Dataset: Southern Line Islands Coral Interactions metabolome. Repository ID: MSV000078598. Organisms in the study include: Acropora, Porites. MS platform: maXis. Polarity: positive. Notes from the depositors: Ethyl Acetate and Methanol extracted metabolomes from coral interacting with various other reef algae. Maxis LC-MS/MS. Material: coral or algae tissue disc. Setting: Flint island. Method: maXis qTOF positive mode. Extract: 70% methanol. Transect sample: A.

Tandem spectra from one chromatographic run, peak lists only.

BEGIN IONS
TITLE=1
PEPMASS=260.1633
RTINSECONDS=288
144.0887 799
149.0724 766
162.9828 716
163.0743 749
169.0190 949
174.9989 816
177.9044 783
179.0478 749
189.0563 999
192.1392 816
197.0394 616
203.1712 616
207.0878 733
207.1365 866
216.1584 766
218.9324 816
231.1367 783
231.9423 699
234.9376 733
236.9410 716
237.9521 633
244.1289 816
245.1188 699
252.9499 733
253.9562 783
255.9456 699
258.1890 633
258.2689 633
END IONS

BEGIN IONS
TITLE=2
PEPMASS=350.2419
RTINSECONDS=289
123.0687 434
124.1131 161
136.9267 254
137.0781 168
150.0916 153
162.0887 157
177.1222 157
181.0721 180
190.1250 183
220.1828 183
244.1662 172
260.1980 202
274.1764 337
274.2148 498
276.2431 183
277.1204 165
277.2298 165
281.1239 168
281.9320 180
292.1893 999
293.1950 210
295.2117 206
318.2039 288
318.2282 221
320.8954 191
332.1881 176
340.1248 172
347.2125 165
END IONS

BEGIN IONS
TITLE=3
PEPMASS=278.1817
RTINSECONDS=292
99.0563 255
117.9606 411
123.0709 200
132.0795 200
136.0756 239
141.9939 194
150.0927 194
152.0681 272
152.9210 194
160.1216 239
162.8786 255
167.0567 422
167.1172 205
180.0623 999
180.1012 244
181.0667 222
194.0807 222
196.9415 228
200.0512 205
201.0490 255
202.0294 194
207.1335 216
211.1429 216
212.9195 255
222.1184 216
234.9496 216
252.9596 216
257.0388 216
END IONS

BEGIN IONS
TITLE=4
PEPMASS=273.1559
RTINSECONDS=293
99.9875 382
105.0656 764
117.0696 382
124.0887 460
132.0041 408
150.1110 434
152.9234 391
159.0656 408
189.8972 495
195.7869 400
198.9389 400
202.8988 443
212.0984 426
226.1170 374
228.1417 374
231.1447 999
244.1256 730
247.9217 443
251.0118 452
253.1362 860
260.2075 408
END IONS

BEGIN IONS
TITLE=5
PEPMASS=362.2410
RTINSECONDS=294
123.0633 172
136.0743 281
140.1429 160
150.0854 160
175.1094 168
180.9381 160
234.1835 999
235.1906 293
254.9084 180
260.1984 308
262.1309 160
262.2082 168
272.2101 199
274.1731 183
275.9056 191
280.1268 226
281.1136 187
286.1815 285
286.2151 254
287.2153 312
300.2045 172
304.1878 289
318.2125 160
319.2039 191
332.3801 230
333.1753 172
360.2613 168
362.2367 289
END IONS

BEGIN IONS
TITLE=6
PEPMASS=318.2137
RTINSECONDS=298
124.0400 435
125.9559 495
132.0004 485
137.0806 406
147.1172 396
150.0576 445
171.1111 416
181.0740 702
189.0208 475
194.0777 999
195.0835 594
202.9133 445
207.0794 396
211.0015 514
220.1683 465
233.1522 425
236.1229 425
244.1322 524
247.1360 406
255.1568 416
262.1715 732
264.1362 416
265.8955 425
281.1208 465
288.9972 435
290.9053 455
310.8430 465
313.2055 406
END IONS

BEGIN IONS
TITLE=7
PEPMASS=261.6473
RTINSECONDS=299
93.0684 589
98.0665 551
109.1002 692
122.0311 692
122.0597 589
136.0757 666
146.9458 551
149.0717 768
154.9989 589
163.0490 551
173.1033 692
197.1038 563
209.0459 602
215.0421 704
217.0783 653
218.1482 577
221.7955 602
221.9230 628
223.9527 577
230.1907 563
231.0975 589
231.1429 679
231.1671 615
231.9909 692
236.9447 615
244.9351 577
254.9620 999
258.9220 692
END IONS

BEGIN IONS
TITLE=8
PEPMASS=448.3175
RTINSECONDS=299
97.0638 314
99.0683 414
166.0924 328
169.0993 314
209.1316 999
220.0856 350
224.1344 314
227.1462 364
228.1509 307
242.1924 321
246.1827 307
252.1897 385
260.9596 314
283.2103 321
289.1523 307
297.2000 557
298.1976 357
329.1555 307
338.2556 392
343.1855 749
361.2102 350
370.1695 428
387.1774 514
397.0907 414
408.7601 385
429.1891 314
446.2095 478
446.2652 407
END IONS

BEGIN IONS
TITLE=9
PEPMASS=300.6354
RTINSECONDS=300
64.0149 706
109.1023 792
142.1245 999
145.0172 775
159.0683 913
172.0313 689
175.1544 775
185.1251 896
192.0483 792
202.0947 723
205.1278 637
207.1020 723
226.1172 775
231.1523 827
231.9455 672
232.9316 637
235.9822 706
244.0824 723
244.1306 775
247.8029 930
249.1551 655
255.1859 740
255.9999 861
257.2114 930
260.9243 689
267.0034 689
272.8795 792
275.9093 844
END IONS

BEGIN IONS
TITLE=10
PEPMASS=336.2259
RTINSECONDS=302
123.0423 160
136.0780 225
148.0852 151
150.0940 136
150.1355 133
166.0487 130
181.0736 190
220.1685 136
220.2154 175
224.1259 142
234.1881 213
244.1727 332
246.1840 199
247.1840 127
260.1600 199
260.2019 406
261.2007 133
262.1828 127
264.1716 163
274.1801 424
276.1600 228
277.8996 125
278.1726 255
279.1824 130
290.1757 125
292.1920 999
294.9348 133
329.1011 151
END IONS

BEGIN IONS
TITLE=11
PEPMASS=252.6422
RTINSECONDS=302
79.9867 243
100.9991 263
103.9567 256
107.0497 289
122.0948 256
136.0849 270
145.0122 250
146.9988 355
156.9293 250
166.0564 276
166.0846 270
178.9173 283
188.9851 250
191.1749 237
198.9285 276
211.1431 289
212.1130 276
212.9225 368
213.1578 243
216.9193 270
216.9373 999
221.9288 302
226.0303 427
231.0762 309
231.1373 289
234.1877 243
234.9345 289
234.9589 526
END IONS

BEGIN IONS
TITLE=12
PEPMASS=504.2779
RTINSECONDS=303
120.0799 624
130.0835 609
145.0579 734
146.0977 734
202.0663 734
204.8912 640
212.1362 609
230.0457 624
256.1718 624
261.0977 609
286.1788 624
295.1775 749
314.0583 609
321.1736 655
344.2077 671
355.1982 796
378.8352 781
382.2091 655
397.8245 812
419.0894 968
423.1942 640
428.6778 718
430.2286 702
457.2252 624
461.2387 687
462.2566 640
500.8314 999
502.3871 734
END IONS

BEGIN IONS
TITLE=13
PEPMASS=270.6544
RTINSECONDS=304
92.0553 691
123.0775 542
129.0684 629
145.0434 654
145.1033 542
154.0478 703
170.1281 691
176.0905 691
183.0458 555
183.1046 629
185.0493 641
185.0980 938
185.1278 592
190.0919 629
210.1059 530
213.1314 629
215.0651 765
223.9344 801
231.1365 691
232.1694 999
235.1288 654
236.1164 617
247.1701 542
260.1978 542
END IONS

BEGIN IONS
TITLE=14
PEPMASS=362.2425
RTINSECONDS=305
111.0819 246
136.0734 246
141.0493 246
143.0823 216
147.0688 221
157.0989 251
160.0764 231
162.1353 261
164.0518 271
171.0797 241
173.1320 306
179.1198 276
204.1452 266
205.0708 236
247.1923 266
248.1194 246
258.1819 512
260.2028 552
272.1964 346
274.1038 311
284.2025 261
286.1776 843
286.2156 638
300.1940 316
304.1926 999
318.2050 291
330.2089 412
360.2538 341
END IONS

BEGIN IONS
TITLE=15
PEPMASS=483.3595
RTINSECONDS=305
136.0432 199
142.0248 181
157.0714 221
158.0799 203
173.1268 225
175.1096 181
178.1249 195
194.0559 203
201.1762 331
213.1645 217
216.1467 186
225.1605 310
227.1809 239
229.1520 203
241.1923 208
245.8673 212
317.1806 212
337.2542 279
383.8725 208
400.0906 243
404.8500 248
412.2878 999
413.2822 323
430.2980 274
437.2545 190
460.2861 195
466.2664 186
470.2890 190
END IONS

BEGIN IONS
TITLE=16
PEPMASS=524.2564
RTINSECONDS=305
105.1310 421
142.0865 421
143.0823 447
144.0672 736
145.0608 999
177.9337 447
189.0399 377
193.0286 386
194.1862 403
216.1877 500
234.1871 482
242.1146 631
286.1755 412
313.1496 386
320.1722 394
337.2482 438
343.8091 447
358.0585 526
365.8625 464
381.1516 386
415.1506 412
428.1712 447
442.1751 473
460.2093 386
468.8313 403
489.1945 421
521.8028 596
521.8392 570
END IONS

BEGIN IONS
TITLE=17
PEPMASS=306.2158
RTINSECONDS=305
73.9156 586
76.1065 528
114.0934 597
122.0992 471
128.0418 425
131.0615 471
139.0355 517
154.0504 505
156.0976 551
171.1188 505
171.9921 436
180.0638 999
195.1526 482
197.0311 494
203.9209 505
205.0793 459
208.1720 436
215.1238 448
222.1097 678
234.1821 643
235.1938 517
248.9195 448
255.2043 482
260.2045 505
269.0528 482
271.2052 471
304.1850 528
304.2239 632
END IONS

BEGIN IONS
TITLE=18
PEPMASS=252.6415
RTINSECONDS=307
47.9926 595
66.9785 511
73.9790 500
107.0849 511
127.0752 535
136.0764 511
143.0275 500
159.1185 523
161.1004 595
162.0897 511
163.0870 547
164.9248 535
166.1565 595
171.1214 642
175.0911 630
198.1193 642
205.9210 500
206.1157 619
228.1118 535
231.1337 523
232.9315 559
234.1360 571
234.9482 999
248.2034 559
END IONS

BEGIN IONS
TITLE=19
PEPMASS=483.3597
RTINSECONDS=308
117.0912 152
131.0911 143
147.1219 149
150.1696 175
159.1168 156
184.1139 172
199.1492 272
209.1293 178
213.1614 279
227.1433 217
227.1779 152
229.0868 143
234.9285 156
278.1784 172
293.2215 159
319.2412 217
337.2522 503
338.2523 195
366.6738 152
373.2583 149
386.2000 172
410.8591 146
412.2868 999
413.2910 340
415.3128 188
417.2620 152
440.2645 178
481.2504 237
END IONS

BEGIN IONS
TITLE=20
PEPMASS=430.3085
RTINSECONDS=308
108.0880 369
109.0586 508
119.0831 369
121.0721 369
128.0710 369
145.0867 516
183.1133 377
205.1588 999
211.1026 377
226.1441 385
229.1549 377
233.0700 508
246.1805 573
260.2206 459
261.2053 393
270.1802 377
270.9365 393
282.1293 426
289.1324 540
295.2368 418
296.1324 393
362.0692 418
388.2732 393
389.2216 377
389.2777 483
412.2844 655
414.2798 385
417.2782 377
END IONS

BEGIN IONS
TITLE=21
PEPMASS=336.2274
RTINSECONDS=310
93.0684 210
124.0865 161
134.0610 161
143.0894 161
148.8433 157
162.0897 171
173.0718 182
175.0464 161
182.1289 182
186.9904 196
192.0620 157
195.0458 200
218.1469 157
221.1734 157
232.1680 171
233.1047 182
234.1870 435
234.9010 171
247.0952 178
252.0695 164
253.9817 207
260.1645 453
260.2029 999
261.1710 246
274.1763 196
280.1909 200
316.0154 182
334.2213 171
END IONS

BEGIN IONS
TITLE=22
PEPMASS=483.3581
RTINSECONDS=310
130.0880 172
133.0834 144
137.0712 147
147.1147 133
148.1230 127
151.1248 144
156.0678 144
159.1171 135
181.1043 150
189.1165 127
199.1448 203
208.0599 130
210.1378 195
213.1633 138
223.1550 152
227.1377 175
237.1501 192
241.2012 268
242.1999 133
249.1770 147
295.2528 133
309.2343 127
319.2413 511
332.1918 138
337.2553 827
338.2636 223
412.2829 999
413.2916 375
END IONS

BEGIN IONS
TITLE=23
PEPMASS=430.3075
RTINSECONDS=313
115.0326 134
127.0363 213
145.1008 136
158.0779 166
159.1132 112
178.0553 116
184.0904 107
187.0745 115
191.0609 210
192.0685 121
199.1445 109
205.1588 999
206.1579 140
209.1299 245
211.1526 113
220.0627 107
227.1456 112
229.1587 118
233.0744 226
246.1850 226
247.1876 109
261.2078 288
262.2107 140
289.1335 163
295.2383 110
302.1510 124
337.2495 178
359.1797 202
END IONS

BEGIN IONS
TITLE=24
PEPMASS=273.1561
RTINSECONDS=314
105.0701 445
113.9840 390
131.0909 291
136.9266 313
137.1013 324
191.9968 313
206.1134 302
210.0964 291
215.9797 324
216.0981 555
220.1155 357
222.1355 752
223.1548 285
225.1065 291
226.1132 521
231.1396 511
235.1304 291
240.2693 324
244.1307 999
244.2313 313
252.0882 318
253.1318 511
255.1417 324
262.1212 291
END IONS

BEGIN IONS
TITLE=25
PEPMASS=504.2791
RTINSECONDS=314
116.0703 711
128.0371 694
135.0883 762
207.1707 610
209.1032 965
229.1558 660
250.1233 694
251.1789 677
262.1696 627
272.1136 745
279.2148 660
306.6843 694
318.1700 948
337.1469 711
341.2303 677
343.0342 728
359.8643 711
385.3201 694
398.8014 728
413.1978 812
421.8029 660
427.2158 762
429.8609 812
462.2477 711
462.3076 745
501.3122 728
502.2468 999
502.4683 914
END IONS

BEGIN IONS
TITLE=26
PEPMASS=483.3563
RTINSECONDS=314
98.0565 356
108.0548 340
130.0720 325
158.0806 386
158.1006 454
185.1441 356
187.1045 394
189.1656 371
199.1570 363
211.1429 325
213.1617 409
223.1905 340
225.1632 340
227.1457 620
251.1486 401
264.3073 348
288.1381 333
319.2366 477
335.3987 492
337.2523 484
347.1233 416
368.1995 401
396.2101 431
412.2848 999
413.3232 371
431.3022 575
444.9201 477
481.2320 492
END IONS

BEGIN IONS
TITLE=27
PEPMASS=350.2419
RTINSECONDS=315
109.0545 57
121.1510 57
123.0726 63
123.1041 59
135.0630 66
148.0398 63
164.1104 68
176.1092 66
188.0861 63
190.1224 61
194.0799 99
197.1065 59
211.1576 61
213.1230 65
232.1771 58
234.1869 116
246.1855 97
256.9019 63
274.1814 865
274.2159 596
275.1835 199
275.2164 154
276.1942 123
292.1913 999
293.1951 306
294.2035 110
318.2037 71
350.2368 230
END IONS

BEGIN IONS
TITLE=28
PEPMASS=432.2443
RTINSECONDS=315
108.0549 144
110.0799 159
122.9386 167
141.0555 170
148.0746 159
150.0936 147
177.0478 178
191.0630 235
192.0725 396
205.1577 999
206.1612 218
219.0676 159
220.1180 156
233.0742 328
235.0872 144
248.1915 212
261.2089 419
278.2050 150
287.1257 144
302.1565 167
322.2375 136
323.2243 147
329.1636 175
330.1716 342
359.1800 159
369.1630 139
374.2357 167
389.4258 141
END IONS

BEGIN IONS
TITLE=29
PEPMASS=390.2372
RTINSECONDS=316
111.0400 250
123.0792 329
131.0318 256
136.0763 280
149.0255 256
150.0868 274
154.0677 274
163.0972 292
177.0905 280
178.0824 268
178.1170 286
179.0665 274
192.8741 268
226.1022 262
226.1801 238
232.1334 244
246.1888 353
249.0483 280
255.0740 280
260.2017 999
261.2090 615
275.1527 256
279.1586 280
294.2517 299
309.9382 335
314.0690 292
317.9219 238
339.3949 250
END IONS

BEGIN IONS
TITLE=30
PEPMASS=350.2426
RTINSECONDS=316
55.0293 69
69.0299 72
98.0626 81
131.0909 77
142.0840 68
147.9849 105
193.0948 81
204.1382 87
214.1526 69
234.1867 277
246.1861 198
255.0992 81
263.1792 79
274.1826 999
274.2155 855
275.1820 241
275.2162 160
276.1939 157
276.2184 104
286.1775 98
292.1894 944
293.1924 449
294.2024 273
295.1964 78
318.2029 81
319.2104 95
348.2118 77
348.2565 85
END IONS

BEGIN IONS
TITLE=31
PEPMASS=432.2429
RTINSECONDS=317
127.0294 542
144.0695 436
145.0973 500
145.1177 446
149.0521 489
182.0965 500
185.1387 393
191.0646 446
205.1532 478
214.0740 393
227.1566 468
229.0594 531
233.0723 553
235.1296 414
237.1053 999
242.1053 404
269.0884 436
278.0952 446
288.2191 414
299.2054 468
311.8259 425
329.1737 808
330.1676 755
345.3161 393
355.2166 489
356.2151 478
388.2611 478
429.2257 425
END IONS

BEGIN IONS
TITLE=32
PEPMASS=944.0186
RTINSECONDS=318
247.2013 311
277.1731 910
279.0883 821
280.2566 289
392.1596 688
395.1845 644
430.1867 555
456.1273 755
457.1693 555
488.2565 622
493.2343 999
505.2187 844
572.2344 600
682.0772 289
683.6635 910
712.1176 555
723.1756 910
727.7107 577
749.6940 622
752.7106 644
777.6275 777
778.8712 910
785.0155 733
796.4438 510
803.1193 311
836.6846 777
836.8458 311
871.0132 311
END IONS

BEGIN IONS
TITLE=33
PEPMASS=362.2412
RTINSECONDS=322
123.0292 92
123.0686 153
137.0817 131
148.0739 90
149.0840 88
162.0952 161
190.1208 88
204.1381 125
219.0875 133
226.1145 92
246.1899 92
247.1914 103
258.1953 204
260.2009 205
272.2001 456
273.2061 88
274.2158 138
286.1786 271
286.2162 613
291.3402 90
300.1947 710
300.2244 142
301.1980 161
304.1933 190
316.1906 131
318.2043 999
319.2135 250
336.1545 88
END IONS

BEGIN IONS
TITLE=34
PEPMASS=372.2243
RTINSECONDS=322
103.9427 150
123.0659 242
129.0620 150
129.0800 158
144.1080 150
166.9273 154
180.1630 192
188.1437 161
193.9841 165
203.0865 146
209.1123 158
243.8961 188
258.9831 146
260.2009 461
274.2186 999
275.2200 315
276.2238 158
290.2101 161
294.0575 158
295.2019 150
296.1842 146
298.9583 158
300.1943 442
300.2324 315
310.1489 188
311.2610 150
315.0402 181
318.2039 672
END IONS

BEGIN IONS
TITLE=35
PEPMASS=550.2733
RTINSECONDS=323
68.9738 262
98.0594 252
127.9991 271
136.0850 214
143.0324 214
144.0648 861
145.0614 999
156.9742 238
159.1135 214
170.0781 385
170.1014 219
181.0669 285
242.1158 504
247.0422 257
255.9904 238
261.1365 247
263.1456 266
305.1635 247
310.0995 228
313.1562 257
332.1812 247
339.1719 309
372.2225 262
389.1940 243
390.1943 300
391.1783 352
404.1805 224
446.3031 247
END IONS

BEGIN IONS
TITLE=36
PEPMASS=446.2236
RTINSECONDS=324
120.0582 329
127.0315 689
128.0437 348
137.0060 316
137.0876 341
139.0356 822
158.0809 341
172.0653 360
201.1226 398
205.0879 341
205.1564 531
220.0662 645
233.0750 493
261.1461 316
273.0110 360
276.1233 512
289.1360 538
297.1935 424
302.1823 348
315.1841 392
330.1875 379
343.1881 677
359.1807 341
387.1714 493
400.0589 360
402.2238 999
403.2115 360
418.2188 487
END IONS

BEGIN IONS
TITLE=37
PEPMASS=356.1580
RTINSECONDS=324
53.0484 535
105.0718 515
131.0000 646
136.0433 444
155.0848 383
170.9991 444
171.0824 616
179.0639 404
181.0455 494
182.0350 414
220.0620 444
220.1801 414
227.0640 383
237.0566 545
237.1455 454
242.9209 464
248.1540 464
260.2239 464
275.1229 999
276.9352 454
293.0503 777
312.1708 464
315.0504 504
315.1211 444
321.8983 525
331.1662 474
339.0797 394
354.2006 424
END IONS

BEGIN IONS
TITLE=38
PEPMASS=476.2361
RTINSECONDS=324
145.0796 429
177.0455 446
204.1769 396
204.7973 487
205.0879 413
211.9451 413
250.1802 975
260.8986 388
263.0892 537
301.1640 463
304.1214 413
306.1398 429
319.1450 537
327.2121 529
331.1300 413
360.1851 479
373.1892 999
374.2102 785
388.1035 620
390.2119 380
406.9835 380
417.1908 669
429.2841 495
430.2119 785
431.2203 545
432.2368 967
433.2286 826
436.2066 380
END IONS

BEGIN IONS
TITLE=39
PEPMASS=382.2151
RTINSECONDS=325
107.0249 393
115.0562 435
117.0717 367
117.9606 393
122.0705 521
123.1195 376
132.0543 359
134.0931 478
136.0417 999
137.0710 376
139.0706 410
145.0501 478
145.0546 376
150.0939 299
185.0601 324
188.1514 367
196.0097 384
200.1525 333
201.0884 376
236.2082 316
250.1674 307
263.1049 435
274.2162 854
297.2359 324
313.2086 376
321.1412 410
321.1805 333
349.9993 461
END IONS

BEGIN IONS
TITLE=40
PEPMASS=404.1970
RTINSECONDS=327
113.0275 313
130.0837 266
138.0399 280
145.0473 633
157.1163 280
158.0889 380
161.1333 266
183.9789 373
185.0820 300
194.0808 266
202.1257 326
205.1249 260
218.1057 306
241.1650 340
246.2216 300
260.1985 999
262.1053 306
263.8062 413
273.0766 280
290.1723 266
293.0503 346
293.9956 266
296.2011 466
297.2018 413
332.1628 286
335.1913 286
340.8630 340
374.0123 306
END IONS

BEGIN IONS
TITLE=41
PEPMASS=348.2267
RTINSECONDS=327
95.0818 317
114.9944 275
117.0756 311
123.0688 257
135.0491 263
142.0770 299
144.0775 640
145.0579 257
148.0755 287
160.0789 263
173.1337 305
192.1089 263
227.2048 275
229.1952 371
234.1852 562
235.0718 305
239.1786 305
246.1852 299
247.1797 275
262.1612 353
272.1998 999
273.1988 383
274.1863 688
275.1460 299
288.1754 299
292.1905 640
316.2286 311
319.9620 287
END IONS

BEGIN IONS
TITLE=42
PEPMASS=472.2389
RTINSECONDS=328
105.1096 564
139.0262 602
144.0681 640
156.0680 551
183.0569 666
185.0952 794
203.0579 538
221.1173 615
244.0638 589
250.0639 564
250.1867 538
251.1762 730
256.0318 653
258.1316 768
260.1405 589
264.0942 589
275.1132 628
289.1424 589
327.1881 999
345.2205 589
356.1843 602
359.2838 615
387.8566 666
413.1864 576
429.2321 538
429.2860 794
432.2204 666
469.2643 615
END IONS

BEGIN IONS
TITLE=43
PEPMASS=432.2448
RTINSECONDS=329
127.0327 338
128.0329 338
133.0835 353
135.0839 330
136.1245 330
143.1395 353
185.0686 330
186.0419 346
207.1755 623
208.1750 330
244.1695 376
248.1998 466
254.0485 428
263.2219 759
268.8898 360
276.1518 383
295.0889 368
319.0942 376
327.3850 338
329.1667 999
331.1735 428
331.1989 390
355.1534 353
377.1987 376
383.1399 406
386.9243 383
389.2493 353
417.2135 346
END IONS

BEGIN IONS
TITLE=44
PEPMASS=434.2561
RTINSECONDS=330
123.0379 311
140.0347 260
187.0285 272
204.0119 253
205.1306 279
207.0421 253
207.1714 655
218.0852 253
220.0648 551
233.0774 357
248.2047 305
251.0845 318
255.0930 266
258.2306 298
261.1025 266
262.1247 266
263.1730 298
263.2218 260
268.1199 337
289.2577 285
299.1953 311
319.1913 260
329.1694 999
330.1759 285
361.1941 298
374.1740 260
378.8586 253
389.1744 279
END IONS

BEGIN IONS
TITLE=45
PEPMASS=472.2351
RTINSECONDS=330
104.1111 468
115.0563 510
136.0455 458
136.9198 520
140.0418 458
157.0465 468
159.1411 552
163.0947 520
176.0352 510
195.0997 500
214.9749 562
232.1728 666
239.1331 489
259.1718 458
260.0761 458
274.1305 458
276.9416 531
306.9601 520
317.8970 531
334.8671 520
376.1671 468
394.2587 489
411.2626 603
428.2362 541
430.2236 749
431.2067 479
469.2693 999
469.7841 468
END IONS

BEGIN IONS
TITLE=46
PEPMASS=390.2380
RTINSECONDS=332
56.9338 358
75.0613 226
105.0391 314
108.0817 226
113.0222 232
127.0415 232
129.0594 333
131.0910 308
137.0851 314
145.0487 999
149.0181 327
156.9691 314
174.9831 270
194.9606 302
213.1286 251
246.1863 408
247.1890 591
250.8668 320
260.2011 659
262.0117 232
263.1631 327
264.1553 264
266.1011 251
300.0805 258
305.1771 302
315.2091 270
358.2654 232
359.2493 352
END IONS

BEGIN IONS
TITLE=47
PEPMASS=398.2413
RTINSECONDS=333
105.9262 170
112.1079 170
117.0717 190
137.0571 201
158.1007 162
168.0809 292
177.1089 182
196.1128 174
213.0531 166
220.1769 178
239.0770 170
247.0263 241
251.1222 186
271.1395 209
278.9057 162
286.1954 190
300.2321 999
301.2365 292
304.1731 178
313.0467 170
319.9476 170
322.2126 265
323.1883 178
338.0320 178
348.8795 178
353.8114 209
383.2251 174
384.2388 190
END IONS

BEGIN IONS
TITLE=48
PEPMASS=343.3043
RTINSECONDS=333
76.9807 77
95.0846 71
97.0972 67
105.0678 71
109.0201 85
109.1003 121
127.0596 70
129.0664 65
133.1065 82
162.9703 76
179.0977 73
183.1725 291
199.9361 67
202.0892 73
202.1344 74
209.0287 65
209.1007 85
220.7919 94
224.0987 76
240.2331 999
241.2364 102
246.1882 163
250.0829 67
259.0919 85
260.2054 110
282.2098 79
311.0747 71
313.1916 70
END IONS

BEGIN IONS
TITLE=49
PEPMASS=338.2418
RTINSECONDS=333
111.0527 209
129.0732 217
131.0810 205
178.8536 150
189.1276 188
204.9341 234
206.0382 171
209.8929 176
220.1742 163
222.1811 351
223.1879 167
224.1196 176
226.1293 280
234.1879 176
235.8845 188
236.1964 150
257.1700 163
262.1820 999
262.2177 568
263.1863 192
263.2235 201
266.1553 167
279.9275 171
280.1876 986
281.1913 313
292.1491 150
307.2044 176
312.9204 180
END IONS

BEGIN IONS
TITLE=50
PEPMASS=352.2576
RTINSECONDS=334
95.0799 394
107.0848 385
109.1044 403
147.0762 376
149.0840 422
156.0804 376
161.0324 412
176.1084 495
182.0539 458
190.9082 394
193.0288 394
201.0126 458
202.1316 458
217.1517 458
234.1881 458
237.2375 467
239.0465 385
253.1230 394
272.2073 431
274.1949 385
274.2099 578
276.1947 779
276.2283 632
277.2371 651
278.9227 394
292.1951 376
294.2066 999
295.2123 550
END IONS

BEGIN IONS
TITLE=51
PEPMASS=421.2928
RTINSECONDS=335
91.0546 146
94.0628 256
107.0804 163
109.0896 163
119.0842 140
133.1058 173
144.0870 140
183.1049 160
184.0893 150
204.0712 170
224.0713 210
228.0392 153
237.1235 153
246.2165 200
246.2375 186
262.2512 999
263.2572 503
264.2643 160
264.2757 233
271.2080 150
278.1680 166
285.1893 173
293.1630 190
296.1216 153
298.2488 170
315.1699 156
335.1871 150
347.8762 150
END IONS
